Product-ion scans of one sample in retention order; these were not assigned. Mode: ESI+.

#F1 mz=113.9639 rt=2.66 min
72.938	999
91.058	531
73.047	480
90.948	379
113.964	174
56.966	111
82.018	85
96.081	66
91.023	58

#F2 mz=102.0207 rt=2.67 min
56.965	999
70.013	699
79.018	565
61.008	152
88.024	44

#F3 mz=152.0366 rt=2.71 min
130.017	999
102.022	307
112.007	272
84.012	201
88.991	145
148.028	103
70.980	102
107.001	101
120.033	53
134.996	51
84.960	50
88.953	45
95.061	40

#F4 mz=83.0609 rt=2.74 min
71.030	999
62.025	441
72.029	391
83.061	112
63.023	105
80.035	41

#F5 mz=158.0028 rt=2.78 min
125.003	999
106.992	683
111.969	297
84.960	227
97.008	140
78.998	112
130.017	101
100.095	75
129.979	63
95.974	53
112.007	42
158.003	36
56.966	35
102.971	34
139.963	34
99.092	33
63.003	30
116.977	30
70.942	25
130.022	21
60.987	21

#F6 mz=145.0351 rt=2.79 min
122.020	999
84.960	792
85.964	338
121.966	108
102.971	85
86.097	76
103.129	69
104.009	68
111.891	62
103.949	60

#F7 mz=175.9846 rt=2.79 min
125.003	999
106.992	816
118.087	582
158.003	548
130.017	411
88.953	194
84.960	112
97.008	104
112.007	91
78.998	75
148.027	53
116.977	38
84.012	34
72.031	31
97.052	31
152.990	28

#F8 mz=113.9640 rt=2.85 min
72.938	999
91.058	553
73.048	324
90.948	319
113.964	160
91.964	90
50.001	60

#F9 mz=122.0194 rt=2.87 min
122.020	999
79.019	230
70.013	98
97.008	93
78.998	61
110.906	54
51.029	54

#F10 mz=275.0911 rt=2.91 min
122.925	999
189.043	351
171.033	147
217.039	94
172.017	59
216.951	51
190.912	48
90.977	36
154.007	35
59.061	33
234.962	29
130.990	28
130.006	25
84.960	24
206.887	21

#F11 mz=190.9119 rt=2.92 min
122.925	999
132.007	117
132.991	113
173.033	91
105.964	86
149.953	57
128.951	46
156.007	43
167.964	38
97.046	29
123.092	28
84.960	25

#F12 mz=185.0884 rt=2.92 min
84.960	999
117.980	388
59.061	243
143.997	188
125.986	184
145.046	150
114.957	140
116.972	116
102.971	95
161.970	87
115.964	78
127.035	44
162.008	40
132.967	39
143.959	39
157.094	35
139.988	22

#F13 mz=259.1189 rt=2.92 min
122.925	999
161.023	165
59.061	121
143.013	118
201.066	71
97.008	45
84.960	43
72.053	27
189.864	24
158.118	24
68.944	22
50.043	22
82.868	21

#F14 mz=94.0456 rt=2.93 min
71.030	999
62.025	357
80.035	44
92.020	42

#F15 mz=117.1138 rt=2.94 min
59.061	999
99.056	637
58.029	625

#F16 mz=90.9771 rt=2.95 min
56.966	999
79.019	243
70.013	122
72.938	29
68.012	26
73.048	26
69.005	24

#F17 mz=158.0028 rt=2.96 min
125.003	999
106.992	890
111.969	417
78.998	200
97.008	175
129.979	113
84.960	103
98.036	91
70.942	73
115.062	54
139.964	54
153.990	43
51.036	38

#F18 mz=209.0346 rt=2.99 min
153.993	999
209.035	384
192.069	219
59.061	121
173.074	91
135.982	78
163.988	69
191.085	65
62.027	38
119.033	37
105.940	37
72.045	37
50.913	37
137.835	34

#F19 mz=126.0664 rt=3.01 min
84.960	999
126.067	631
102.971	116
109.040	37

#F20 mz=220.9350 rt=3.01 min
90.977	999
175.029	368
134.002	200
134.986	156
193.039	145
158.002	102
152.013	54
59.061	45
184.013	37
136.998	35
137.037	34
104.135	32
120.032	31
160.940	31
102.041	27

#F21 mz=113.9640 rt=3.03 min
72.938	999
91.058	420
73.047	375
90.948	280
113.964	99
96.064	67
78.114	60
95.986	58
93.969	57

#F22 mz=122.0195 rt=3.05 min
122.020	999
79.019	124
97.008	115
104.009	93
88.023	46
97.055	40

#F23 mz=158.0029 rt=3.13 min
125.003	999
111.969	719
106.992	676
97.008	177
129.979	164
139.963	109
70.942	104
78.998	101
95.974	56
158.003	47
84.960	46
54.948	40
122.030	28
126.989	25
79.892	23

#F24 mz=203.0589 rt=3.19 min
184.970	999
133.975	243
184.978	134
161.970	122
117.980	119
162.008	112
161.944	104
130.967	101
161.096	67
112.922	66
60.947	64
68.963	57

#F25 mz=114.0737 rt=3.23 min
72.938	999
73.047	304
91.058	291
90.948	252
69.071	32
53.066	26
96.081	25
108.959	23

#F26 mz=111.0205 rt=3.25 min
88.005	999
97.010	165
78.999	90
79.018	51
55.055	31
70.013	24
66.912	22
69.045	21
83.015	20

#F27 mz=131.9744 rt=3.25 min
122.020	999
99.004	393
86.061	97
104.009	93
80.993	85
90.904	69
113.964	61
72.938	60
125.906	41
59.040	41

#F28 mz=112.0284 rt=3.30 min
84.016	999
75.010	881
89.003	170
56.965	115
66.005	91
93.021	83
81.010	59
90.016	49
79.997	24
70.942	21
57.034	20
62.002	20

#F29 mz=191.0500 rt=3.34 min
162.989	999
149.012	295
146.994	260
131.002	257
145.027	251
105.963	131
115.011	106
102.021	95
114.968	85
172.978	68
74.097	67
167.963	63
128.951	61
144.978	59
123.973	49
149.961	43
62.009	40
149.953	38
124.009	34

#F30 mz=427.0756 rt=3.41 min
261.028	999
427.075	284
321.049	261
243.018	257
170.996	252
279.039	249
201.007	222
219.018	185
182.996	153
158.997	126
265.023	122
291.039	111
189.007	79
98.976	75
273.029	73
143.002	57
177.007	46
351.059	41
381.071	41
231.018	37
213.007	36
167.055	36
110.976	36
144.981	35
237.029	35
140.986	31
86.924	29
296.766	27

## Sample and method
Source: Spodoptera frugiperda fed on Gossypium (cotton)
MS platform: Q Exactive
Preparation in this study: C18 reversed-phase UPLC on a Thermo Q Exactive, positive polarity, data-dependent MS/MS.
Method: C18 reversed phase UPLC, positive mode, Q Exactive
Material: larval faeces
Title: Massive Cotton pos gutcontent faeces
Accession: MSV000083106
